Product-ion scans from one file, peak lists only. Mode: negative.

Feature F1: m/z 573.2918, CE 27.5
87.007 999
249.186 722
323.098 78
113.023 64
59.012 58
71.012 40
85.028 37
89.023 31
193.049 31
88.003 30
535.291 26
145.029 25
84.950 22
88.039 22

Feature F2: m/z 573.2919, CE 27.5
249.186 999
59.012 569
89.023 549
341.109 434
71.012 365
101.023 271
119.034 262
113.023 234
179.055 200
87.007 138
124.009 137
193.050 135
323.099 131
301.254 130

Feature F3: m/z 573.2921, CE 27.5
513.271 999
101.023 227
71.012 203
59.012 117
381.229 115
73.028 109
113.023 90
85.028 84
161.044 77
89.023 74
83.012 48
99.007 44
514.274 31
125.023 30

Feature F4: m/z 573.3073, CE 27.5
59.012 999
231.102 701
221.118 562
219.102 481
97.028 470
123.080 422
249.113 410
137.060 353
247.133 220
73.028 168
233.117 158
261.113 126
191.108 119
101.023 118

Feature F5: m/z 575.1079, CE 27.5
153.018 999
109.028 750
575.108 196
96.959 164
108.020 29
421.081 22

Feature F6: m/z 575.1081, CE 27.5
167.034 999
152.010 833
575.108 575
108.020 361
96.959 311
123.044 161
407.066 67
285.041 32
79.956 31
122.975 25

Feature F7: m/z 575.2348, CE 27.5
191.055 999
59.012 745
531.281 737
173.045 258
71.012 163
73.028 140
101.023 126
85.028 114
489.271 103
575.232 88
251.165 85
309.208 72
89.023 65
113.023 59

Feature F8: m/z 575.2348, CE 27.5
575.235 999
72.992 147
59.012 106
71.012 68
101.023 51
137.096 42
73.028 37
89.023 37
85.028 36
113.023 35
413.182 31
71.049 24
128.034 24
96.958 22

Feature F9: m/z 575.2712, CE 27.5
251.108 999
531.281 121
119.049 78
93.033 73
413.161 61
59.012 45
145.065 22

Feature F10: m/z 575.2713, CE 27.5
279.160 999
59.012 730
261.149 724
217.159 648
253.093 543
96.959 336
163.112 189
101.023 159
89.023 145
97.064 129
97.028 119
71.012 115
181.086 88
137.096 84

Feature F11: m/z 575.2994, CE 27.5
160.841 999
279.233 363
59.012 52
253.094 45
158.845 37
78.958 34
152.995 22

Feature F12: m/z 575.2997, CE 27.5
59.012 999
61.987 252
233.118 115
82.953 107
249.150 78
78.958 73
539.233 44
157.086 41
180.043 40
245.120 40
217.124 39
195.067 38
515.297 37
123.044 36

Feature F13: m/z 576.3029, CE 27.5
61.987 999
278.221 54
279.223 38
277.217 35

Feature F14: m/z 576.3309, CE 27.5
277.217 999
502.294 726
59.012 253
78.958 197
224.069 95
61.987 94
152.995 47
278.220 36
168.041 34
503.298 34

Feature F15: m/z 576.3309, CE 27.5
277.217 999
502.294 358
151.003 261
59.012 174
383.150 167
61.987 135
125.023 88
81.033 80
107.012 50
78.958 49
260.105 34
123.008 32
95.012 29
242.080 26

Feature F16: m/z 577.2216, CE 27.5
61.987 999
59.012 317
541.245 242
233.118 191
80.964 178
260.105 151
517.278 141
107.049 121
259.099 112
261.114 109
371.234 98
71.012 94
133.028 83
243.104 82

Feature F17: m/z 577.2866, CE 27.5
281.176 999
169.086 626
253.093 569
59.012 287
263.166 260
111.080 166
101.023 123
183.102 117
89.023 104
71.012 79
161.044 73
125.096 71
171.102 68
151.076 59

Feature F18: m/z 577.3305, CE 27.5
523.343 999
541.354 399
423.254 239
417.301 229
399.291 169
333.244 137
405.243 136
505.332 71
524.346 51
99.080 44
339.234 38
293.213 37
367.230 37
123.044 36

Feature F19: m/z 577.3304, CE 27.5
523.343 999
541.354 295
423.254 278
417.302 214
405.243 206
399.291 109
333.244 88
505.334 75
524.349 67
99.080 40
367.228 40
339.231 35
293.214 30
421.274 26

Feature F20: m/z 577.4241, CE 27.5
277.217 999
577.424 502
78.958 112
152.995 59
278.221 22
341.101 20

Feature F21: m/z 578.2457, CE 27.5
218.103 999
88.039 719
146.081 355
71.049 95
71.012 64
99.044 33
96.959 22

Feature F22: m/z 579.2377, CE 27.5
61.987 999
260.106 491
59.012 225
261.114 186
97.028 168
233.118 142
277.108 131
109.028 103
179.034 99
283.155 95
543.255 95
519.281 88
121.028 76
151.003 74

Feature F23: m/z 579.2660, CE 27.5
579.266 999
89.023 260
71.012 235
59.012 231
209.904 168
101.023 162
315.181 123
224.928 113
447.223 88
85.028 82
73.028 80
113.023 72
161.045 64
99.007 36

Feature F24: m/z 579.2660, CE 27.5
579.266 999
89.023 260
71.012 235
59.012 231
209.904 168
101.023 162
315.181 123
224.928 113
447.223 88
85.028 82
73.028 80
113.023 72
161.045 64
99.007 36

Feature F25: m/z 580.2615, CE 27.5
61.987 999

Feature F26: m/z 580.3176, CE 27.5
305.249 999
530.326 354
61.987 46
78.957 43
59.012 29
242.080 27
306.251 26

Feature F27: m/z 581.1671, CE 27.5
195.066 999
193.050 650
180.042 569
178.026 407
177.019 343
162.031 265
192.042 253
173.045 97
150.031 94
165.055 89
385.093 87
179.034 81
149.023 71
355.081 64

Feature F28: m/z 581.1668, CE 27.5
195.066 999
180.042 595
162.031 285
179.034 243
177.055 197
150.031 98
151.039 76
165.055 68
163.039 56
121.028 35
149.023 28
178.026 27
137.023 26
209.045 26

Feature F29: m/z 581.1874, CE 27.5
173.045 999
93.033 422
111.044 187
73.028 178
137.023 142
155.034 99
351.145 89
83.049 63
521.097 62
99.044 58
99.007 57
143.034 41
407.135 40
85.028 32

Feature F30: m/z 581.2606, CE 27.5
173.045 999
59.012 703
375.218 597
93.033 423
111.044 174
73.028 173
351.145 154
137.023 134
297.186 124
101.023 95
155.034 94
83.049 77
99.007 74
113.023 68

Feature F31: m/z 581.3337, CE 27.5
581.334 999
175.039 640
160.016 289
507.296 283
133.028 248
161.023 149
331.249 144
489.286 129
134.036 115
96.959 110
193.050 104
319.155 71
132.020 47
105.033 46

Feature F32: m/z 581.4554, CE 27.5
279.233 999
581.455 528
280.238 22

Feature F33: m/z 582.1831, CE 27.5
61.987 999
175.024 34

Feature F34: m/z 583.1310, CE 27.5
255.051 999
165.055 517
72.992 192
179.034 122
193.050 107
107.049 77
93.033 48
149.060 42
165.019 38
147.044 35
327.071 34
133.028 32
58.004 24
135.044 21

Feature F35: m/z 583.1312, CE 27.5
255.051 999
165.055 515
72.992 202
193.050 112
179.034 111
107.049 77
93.033 52
149.060 50
133.028 34
99.007 26
58.004 24
135.044 24
147.044 22

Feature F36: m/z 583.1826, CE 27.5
387.109 999
195.066 623
389.125 520
167.034 519
180.042 471
152.010 428
176.011 217
162.031 172
150.031 170
191.034 149
151.039 116
165.055 83
374.101 71
193.050 65

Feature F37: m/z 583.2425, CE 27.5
96.959 999
96.968 161
78.958 73
79.956 24

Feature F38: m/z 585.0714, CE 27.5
242.955 999
172.985 101
71.012 69
154.974 59
99.007 54
73.028 48
126.979 47
98.000 45
180.954 42
75.007 32
115.002 23
128.995 23
152.959 20

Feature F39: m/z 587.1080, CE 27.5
96.959 999
587.108 394
79.956 54

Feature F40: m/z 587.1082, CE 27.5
96.959 999
587.108 427
241.002 228
79.956 32
80.964 22
165.055 22

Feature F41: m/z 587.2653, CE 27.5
162.031 999
177.055 859
134.036 27
61.987 26

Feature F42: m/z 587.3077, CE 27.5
291.197 999
253.093 149
59.012 109
165.127 96
247.206 85
101.023 43
273.187 43
89.023 37
292.200 33
71.012 32

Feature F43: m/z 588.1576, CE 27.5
412.125 999
334.093 647
124.003 410
198.040 302
99.007 224
159.029 156
202.087 148
138.019 129
175.024 115
184.024 101
230.082 92
115.002 86
352.103 55
274.073 44

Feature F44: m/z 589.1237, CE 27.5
167.034 999
152.010 693
108.020 290
589.124 243
123.044 124
421.081 26
96.959 22

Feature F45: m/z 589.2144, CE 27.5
445.171 999
59.012 495
99.044 395
101.023 392
71.012 349
125.023 312
57.033 302
427.161 200
85.028 182
113.023 162
161.044 151
283.119 141
73.028 121
89.023 102

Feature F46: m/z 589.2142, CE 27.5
445.172 999
59.012 503
101.023 420
99.044 393
57.033 355
125.023 327
71.012 291
427.161 259
161.045 210
113.023 195
85.028 165
283.119 140
73.028 117
589.216 109

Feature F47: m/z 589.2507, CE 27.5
59.012 999
445.208 688
99.044 653
57.033 522
101.023 449
89.023 429
125.023 402
71.012 369
149.044 241
313.166 216
113.023 178
529.262 164
589.252 141
487.217 140

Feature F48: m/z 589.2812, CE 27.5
179.070 999
146.036 649
164.047 437
161.060 192
145.029 23
147.044 20
163.039 20

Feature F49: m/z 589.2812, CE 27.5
179.070 999
146.036 624
164.047 400
162.031 249
177.055 245
161.060 172
61.987 55
145.029 22
147.044 21
135.044 20

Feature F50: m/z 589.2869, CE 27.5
529.266 999
71.012 223
101.023 200
59.012 143
85.028 113
161.044 111
73.028 96
113.023 94
89.023 89
397.223 61
99.007 58
83.012 41
530.269 39
96.959 35

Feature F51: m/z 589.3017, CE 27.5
415.249 999
145.028 461
119.049 203
117.033 172
173.045 144
163.039 119
93.033 79
121.028 69
111.044 38
73.028 36
118.041 28
162.031 27
416.253 26
137.023 21

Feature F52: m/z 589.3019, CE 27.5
221.118 999
97.028 946
219.102 872
249.113 793
123.080 772
59.012 715
137.060 678
231.102 579
61.987 486
233.118 261
73.028 251
191.107 204
261.113 189
101.023 174

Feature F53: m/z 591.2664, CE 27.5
59.012 999
99.044 629
57.033 571
447.224 565
89.023 512
101.023 352
125.023 314
71.012 304
149.044 252
591.266 214
489.235 134
131.034 120
113.023 98
85.028 72

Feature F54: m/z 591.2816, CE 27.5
591.282 999
375.218 738
59.012 660
171.065 637
333.207 323
189.076 308
109.065 180
315.197 155
297.186 147
257.067 132
269.191 114
271.207 78
153.055 59
83.049 56

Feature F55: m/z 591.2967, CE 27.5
179.070 999
146.036 582
164.047 388
161.060 172
145.028 23

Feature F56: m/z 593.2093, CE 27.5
593.208 999
563.198 137
183.102 89
71.012 80
59.012 73
209.118 64
101.023 59
142.997 57
211.133 52
89.023 45
239.129 44
99.007 38
221.118 38
173.008 34

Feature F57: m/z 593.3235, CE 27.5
478.296 999
549.333 456
593.324 234
58.028 224
85.039 205
61.987 183
215.144 160
87.055 153
244.133 115
99.080 114
258.151 107
97.039 103
267.161 94
67.029 77

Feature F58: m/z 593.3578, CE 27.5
326.270 999
116.070 579
593.357 90
160.841 60
59.012 53
78.958 45
119.034 43
163.040 43
152.995 37
101.023 32
119.049 31
282.282 30
128.071 28
134.036 28

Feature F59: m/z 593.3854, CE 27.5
593.385 999
119.049 387
145.028 387
163.039 208
117.033 133
239.202 39
549.378 33
121.028 30
123.044 16
329.233 14
162.032 13
223.863 10
237.159 10
511.667 10

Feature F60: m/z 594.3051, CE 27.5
78.958 999
594.305 796
171.005 273
152.995 196
96.968 112
268.096 41
59.012 31
125.016 30

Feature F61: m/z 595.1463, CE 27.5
305.067 999
125.023 625
137.023 433
289.072 254
179.034 200
109.028 184
165.018 162
167.034 156
139.039 154
485.110 140
595.149 137
347.078 108
177.019 106
219.066 106

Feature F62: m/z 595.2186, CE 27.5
59.012 999
443.041 619
355.119 545
343.119 490
237.076 451
194.057 233
269.009 202
135.044 148
459.166 127
340.094 122
373.128 107
281.009 100
222.051 95
328.098 95

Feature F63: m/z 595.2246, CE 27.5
175.024 999
115.002 497
71.012 190
59.012 187
87.007 160
157.013 124
477.196 94
139.002 91
89.023 87
535.275 87
209.045 77
213.113 61
83.012 57
111.007 57

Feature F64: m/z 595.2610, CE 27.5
451.219 999
59.012 482
99.044 348
101.023 340
57.033 337
71.012 313
125.023 297
433.208 242
161.044 171
85.028 168
113.023 165
73.028 125
289.166 104
89.023 89

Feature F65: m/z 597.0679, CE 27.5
287.020 999
309.041 436
243.030 239
281.045 202
187.039 182
215.034 124
192.042 65
177.018 55
165.055 54
237.055 53
150.031 52
199.039 48
253.050 38
195.065 35

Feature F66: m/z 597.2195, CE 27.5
307.140 999
289.072 408
59.012 191
89.023 118
109.028 108
71.012 99
101.023 96
245.082 79
123.044 71
125.023 71
145.086 60
127.075 59
203.071 57
137.023 54

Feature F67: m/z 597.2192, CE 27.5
179.070 999
375.145 747
195.066 460
146.036 405
191.071 311
164.047 287
180.042 212
176.047 154
161.060 149
345.134 149
122.036 138
175.038 60
327.124 59
59.012 57

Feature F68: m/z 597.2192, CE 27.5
179.070 999
375.145 892
195.066 470
146.036 447
164.047 326
191.071 298
176.047 166
122.036 164
161.060 163
180.042 150
345.135 141
327.125 75
59.012 71
207.066 66

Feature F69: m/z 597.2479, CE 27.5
260.105 999
261.112 467
61.987 282
78.917 163
233.118 102
262.116 101
259.098 99
297.135 98
231.102 86
243.102 84
82.953 81
279.125 72
217.124 70
265.053 60

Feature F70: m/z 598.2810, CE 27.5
272.089 999
143.045 990
128.034 722
598.281 566
254.078 540
99.055 263
210.088 231
74.023 230
179.045 217
58.028 117
86.023 114
146.045 104
135.055 86
555.281 74

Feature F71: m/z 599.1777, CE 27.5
405.119 999
345.098 321
173.045 306
93.032 206
403.104 195
404.112 114
96.957 101
124.015 96
193.050 85
205.050 84
178.026 82
179.034 81
191.033 78
139.039 77

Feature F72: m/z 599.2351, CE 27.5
96.959 999
241.002 669
425.182 579
599.234 325
173.045 150
101.023 134
71.012 116
85.028 113
263.129 103
59.013 65
113.023 64
298.049 58
109.028 52
73.028 51

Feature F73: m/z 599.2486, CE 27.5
191.055 999
163.060 493
59.012 441
101.023 290
96.959 287
581.298 200
333.244 188
73.028 176
85.028 171
71.012 167
495.297 148
437.254 141
393.265 134
477.287 122

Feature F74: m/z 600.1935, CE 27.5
255.051 999
165.055 490
72.992 182
179.034 124
193.050 90
107.049 83
133.028 43
149.059 43
93.033 36
345.083 26
58.005 23
147.045 22

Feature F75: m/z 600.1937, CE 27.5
61.987 999
179.070 46
377.151 39
180.074 31
376.148 29
146.036 22
378.154 20

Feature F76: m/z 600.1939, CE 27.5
61.987 999
179.071 30

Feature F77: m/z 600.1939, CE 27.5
61.987 999

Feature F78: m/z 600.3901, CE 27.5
564.413 999
337.261 208
129.102 133
355.272 105
207.150 81
224.177 62
242.187 44
565.417 43
225.160 41
140.070 40
197.165 38
139.087 22

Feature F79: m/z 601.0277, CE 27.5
59.012 999
159.014 828
217.003 733
301.027 687
541.006 486
317.004 436
176.980 376
201.025 371
359.016 267
174.992 212
459.015 154
117.003 83
361.015 51
115.024 49

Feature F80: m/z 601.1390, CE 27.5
96.968 999
78.958 519
259.023 160
601.139 68

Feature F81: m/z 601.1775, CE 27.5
153.018 999
109.028 733
96.959 50
108.020 28
136.990 28
125.023 24

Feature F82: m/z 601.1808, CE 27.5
96.959 999
59.012 29

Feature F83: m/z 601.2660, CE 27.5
277.108 999
233.118 341
59.012 229
189.091 159
69.033 115
179.071 111
137.060 83
215.107 66
177.091 60
213.093 33
259.099 30
61.987 29
205.124 29
113.060 28

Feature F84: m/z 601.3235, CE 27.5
277.217 999
89.023 622
59.012 544
71.012 444
341.109 404
101.023 265
119.034 238
113.023 223
179.055 220
323.099 116
87.007 113
161.044 87
85.028 75
143.034 65

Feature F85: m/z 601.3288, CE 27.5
145.028 999
601.329 381
119.049 268
117.033 209
163.039 156
455.292 144
557.339 113
116.049 87
411.302 80
121.028 33
282.245 23
72.008 21

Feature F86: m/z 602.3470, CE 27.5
303.233 999
528.310 354
59.012 245
78.958 72
278.221 57
89.023 54
277.218 51
71.012 44
242.079 39
304.237 29
113.023 25
152.995 25
101.023 22
341.110 21

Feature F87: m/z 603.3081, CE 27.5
559.318 999
603.310 741
457.239 739
384.969 386
229.123 338
259.098 269
231.102 264
516.312 167
61.987 144
96.959 123
87.007 120
217.124 116
459.256 109
374.177 102

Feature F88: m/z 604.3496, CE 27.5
145.028 999
604.350 863
119.049 274
117.033 194
163.039 193
458.312 175
145.048 128
71.012 89
59.012 74
73.028 74
115.039 39
586.337 29
61.987 25
440.295 22

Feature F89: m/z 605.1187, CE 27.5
167.034 999
152.010 809
605.119 452
108.020 339
96.959 205
123.044 150
437.076 126
79.956 48
122.974 37

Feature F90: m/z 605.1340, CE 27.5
167.034 999
152.010 660
108.020 284
605.133 149
123.044 125
96.959 123
407.082 39
419.080 38

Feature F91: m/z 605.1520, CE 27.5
125.023 999
177.018 947
57.033 88
443.098 82
303.052 79
149.023 68
121.028 49
96.959 38
139.039 26
93.033 23
178.022 22
257.045 22

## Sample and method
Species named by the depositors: Ginkgo biloba
Instrument: Q Exactive
Study: Reference metabolome of Ginkgo biloba, several tissues, redundant spectra removed
